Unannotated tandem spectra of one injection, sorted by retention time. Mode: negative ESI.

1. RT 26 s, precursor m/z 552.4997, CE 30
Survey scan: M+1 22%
weak: 184.939	255.234	133.066	325.184	339.200	311.172	296.261	225.222	268.266	197.191	116.929	303.293	113.036	137.941	219.178	72.993	59.045	89.041	130.906	114.073
medium: 552.500	261.222	61.988	135.946	297.244
strong: 202.079	203.086

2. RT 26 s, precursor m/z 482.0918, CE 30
weak: 339.201	61.988	367.964	232.201	336.733	106.891	209.092	212.985
medium: 203.086
strong: 202.079

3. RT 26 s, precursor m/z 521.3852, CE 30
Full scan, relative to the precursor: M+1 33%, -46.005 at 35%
weak: 163.113	477.393	201.070	80.069	284.930
medium: 203.086
strong: 202.079

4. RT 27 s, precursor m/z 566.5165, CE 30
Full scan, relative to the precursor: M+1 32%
weak: 566.516	322.312	339.198	325.184	61.989
strong: 202.079	203.086

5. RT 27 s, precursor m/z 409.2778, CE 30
weak: 135.945	409.274	221.031	119.017	61.988	202.102	187.062	134.965	95.963	197.792
medium: 203.085	325.184
strong: 202.079

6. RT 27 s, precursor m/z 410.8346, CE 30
weak: 135.945	202.055	326.189	78.954
medium: 325.184	61.988
strong: 202.079	203.086

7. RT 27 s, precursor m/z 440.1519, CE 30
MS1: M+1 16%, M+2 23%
weak: 61.989	202.055	201.071	111.980	167.988	96.064	131.854	77.998
medium: 339.201
strong: 202.079	203.086

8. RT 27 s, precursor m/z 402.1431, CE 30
weak: 359.034	313.071	79.957	153.981	342.031	94.981	80.965	340.203	197.093	366.162	384.078	314.076	268.132	146.061	135.945	120.044	166.062	325.184	361.048	195.077	116.927	62.050	95.976	119.017	215.978	169.064	126.055	339.152
medium: 61.988	96.960	360.042	203.085	196.028	121.029
strong: 339.199	202.079

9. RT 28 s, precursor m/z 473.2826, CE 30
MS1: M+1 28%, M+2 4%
weak: 203.086	61.988	339.202	166.063	135.945	94.981	137.941	200.050	113.036	255.233	437.211
medium: 202.079
strong: 473.282

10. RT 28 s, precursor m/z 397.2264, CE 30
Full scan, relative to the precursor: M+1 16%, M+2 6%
weak: 96.960	340.203	311.169	312.171	242.103	137.941	83.050	155.082	80.965	351.366	96.010	273.085	135.945	201.071	59.014	141.066	185.093	119.016	105.077
medium: 339.199	61.988	202.079	203.086
strong: 397.226

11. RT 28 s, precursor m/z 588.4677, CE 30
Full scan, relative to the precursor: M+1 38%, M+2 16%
weak: 201.070	345.812	161.051	203.051
medium: 203.086	588.460
strong: 202.079

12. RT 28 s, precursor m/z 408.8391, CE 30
weak: 325.187	119.017	221.031	390.300	325.282	160.044
medium: 135.945
strong: 202.079	203.086

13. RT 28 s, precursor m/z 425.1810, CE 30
weak: 202.056	135.946	237.237	329.034	234.805	200.983
medium: 203.086	339.199	325.184	340.203
strong: 202.079	61.988

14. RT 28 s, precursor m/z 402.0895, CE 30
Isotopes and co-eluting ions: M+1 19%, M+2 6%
weak: 79.958	359.034	153.982	340.202	366.167	313.073	197.093	126.056	202.055	384.078	325.185	146.062	268.131	80.965	166.062	119.017	314.077	94.981	98.025	135.945	120.046	330.999	168.067
medium: 360.042	203.086	196.029	121.030	342.033
strong: 339.200	402.089	202.079	61.988	96.960

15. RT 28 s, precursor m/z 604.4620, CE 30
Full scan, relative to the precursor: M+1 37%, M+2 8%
weak: 120.479	135.808
strong: 202.079	604.461	203.086

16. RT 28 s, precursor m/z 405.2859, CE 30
weak: 323.675	250.301	63.962
medium: 203.086	80.965
strong: 202.079

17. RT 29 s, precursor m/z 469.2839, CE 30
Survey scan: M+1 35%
weak: 61.988	164.086	168.812
medium: 469.283
strong: 202.079	203.086

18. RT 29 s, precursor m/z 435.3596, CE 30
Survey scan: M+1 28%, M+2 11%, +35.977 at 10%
weak: 389.355	435.358	417.348	418.493	61.989	340.043	168.067	104.926	336.361
medium: 203.086
strong: 202.079

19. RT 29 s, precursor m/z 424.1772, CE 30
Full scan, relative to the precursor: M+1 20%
weak: 82.961	80.965	155.029	96.960	166.062	405.347	424.182	361.149	223.031	259.065	202.055	110.036	184.939	311.167	359.849	406.351	200.911	339.158	175.996	232.022	109.030	269.314	144.024
medium: 202.079	203.086	340.202	325.186	135.945
strong: 339.199	61.988

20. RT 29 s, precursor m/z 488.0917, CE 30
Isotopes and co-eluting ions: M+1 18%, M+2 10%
weak: 202.102	61.988	200.050	370.312	201.150	135.946
medium: 203.086
strong: 202.079

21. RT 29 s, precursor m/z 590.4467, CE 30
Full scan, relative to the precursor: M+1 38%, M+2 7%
weak: 177.875	201.073	209.963	191.149
medium: 203.086	590.447
strong: 202.079

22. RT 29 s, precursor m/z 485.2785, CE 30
weak: 61.988	202.055	224.065	201.071	407.296	135.947	180.076	456.380
medium: 485.280
strong: 202.079	203.086

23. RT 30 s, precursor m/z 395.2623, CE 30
weak: 311.167	201.070	310.138	61.988	305.045	127.111	373.359
medium: 395.262
strong: 202.079	203.086

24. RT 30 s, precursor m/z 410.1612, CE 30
weak: 391.236	221.031	311.169	202.102	392.241	310.141	255.232	222.032	187.061	184.940	197.094	96.961	59.014	155.082	266.151	95.976	201.071	116.929	126.056	309.173	116.919	391.333	79.957	80.965	167.189
medium: 203.087	61.988	135.945	326.187	119.017	137.940
strong: 325.185	202.079

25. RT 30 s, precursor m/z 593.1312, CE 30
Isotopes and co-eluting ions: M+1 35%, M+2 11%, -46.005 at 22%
weak: 325.184	417.098	135.946	329.233	202.055	165.020	261.223	549.357	313.071	505.113	297.245	340.206	231.102	336.328	184.938	214.827	137.941	186.933	326.383	311.178	171.154	94.885	70.035
medium: 121.029	203.086	209.045	339.200	281.248	311.223
strong: 202.079

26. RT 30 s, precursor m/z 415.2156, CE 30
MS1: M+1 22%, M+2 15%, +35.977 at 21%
weak: 415.216	152.986	202.055	61.988	250.740	123.052	276.022
strong: 202.079	203.086

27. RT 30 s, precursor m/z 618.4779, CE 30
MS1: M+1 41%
weak: 473.563	86.025	410.743	377.298	433.364
medium: 618.477
strong: 202.079	203.086

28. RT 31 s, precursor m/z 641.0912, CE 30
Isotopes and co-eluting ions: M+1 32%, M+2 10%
weak: 202.055	487.731	85.987
medium: 203.086
strong: 202.079

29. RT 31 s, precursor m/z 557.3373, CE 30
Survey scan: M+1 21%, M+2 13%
weak: 85.009	69.068	187.095	202.058	358.017
medium: 203.087	557.336
strong: 202.079

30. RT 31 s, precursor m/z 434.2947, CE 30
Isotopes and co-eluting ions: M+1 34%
weak: 434.293	389.352	202.055	61.988	58.969	268.039	375.446
strong: 202.079	203.086

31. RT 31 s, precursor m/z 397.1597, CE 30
weak: 242.102	137.941	339.149	135.944	202.055	351.362	339.251	124.040	83.051	313.164	273.086	294.147	126.056	227.103	79.958	166.063	214.104	293.873	353.305	136.004	325.188
medium: 203.086	311.169	96.960	312.174	340.202
strong: 202.079	339.199	61.988

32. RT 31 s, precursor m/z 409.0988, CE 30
weak: 135.945	119.017	187.062	61.988	105.119	235.008
medium: 325.184
strong: 202.079	203.086

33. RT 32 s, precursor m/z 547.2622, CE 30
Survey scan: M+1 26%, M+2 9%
weak: 202.079	203.086	184.938	135.945	96.960	61.988	339.200
medium: 468.307
strong: 467.304

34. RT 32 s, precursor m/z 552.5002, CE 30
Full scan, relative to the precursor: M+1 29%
weak: 202.102	202.055	243.905	472.297	61.989	260.779	465.118	225.222
medium: 203.086
strong: 202.079

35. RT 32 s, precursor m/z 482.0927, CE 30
weak: 61.988	201.072	225.045	168.035	144.024	280.689
medium: 203.086
strong: 202.079

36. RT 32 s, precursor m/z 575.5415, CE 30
weak: 496.338	171.089	217.966
medium: 203.086	495.336	281.248
strong: 202.079

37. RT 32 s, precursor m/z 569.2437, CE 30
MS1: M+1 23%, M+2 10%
weak: 203.086	96.960	450.297	61.988	339.199	135.945	325.185	326.186	184.937	311.169	449.212	255.232	83.050	393.266	137.940	449.377	155.083	202.058	485.275
medium: 449.293	202.079
strong: 569.243

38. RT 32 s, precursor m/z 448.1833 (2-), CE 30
weak: 135.946	325.917	99.401	207.643	225.197	205.103	112.301	538.518	124.345	223.711	129.014	183.516
medium: 203.086	286.096
strong: 448.184	202.079

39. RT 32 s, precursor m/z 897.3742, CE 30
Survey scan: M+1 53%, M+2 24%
weak: 202.102	752.488	297.905	218.004	426.154	155.977	165.091	268.288
medium: 203.086
strong: 202.079	897.374

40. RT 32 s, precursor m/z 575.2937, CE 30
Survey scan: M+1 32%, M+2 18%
weak: 496.343	202.055	61.989
medium: 203.086	495.336	281.250
strong: 202.079

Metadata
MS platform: Thermo Orbitrap Exploris 120
Preparation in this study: Cells scraped in cold 80% methanol, sonicated, dried under nitrogen, reconstituted; HILIC (BEH Amide) negative-mode Orbitrap Exploris 120, m/z 70-1050, MS2 HCD; pooled QC injected every 10 runs.
Run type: pooled QC
Sample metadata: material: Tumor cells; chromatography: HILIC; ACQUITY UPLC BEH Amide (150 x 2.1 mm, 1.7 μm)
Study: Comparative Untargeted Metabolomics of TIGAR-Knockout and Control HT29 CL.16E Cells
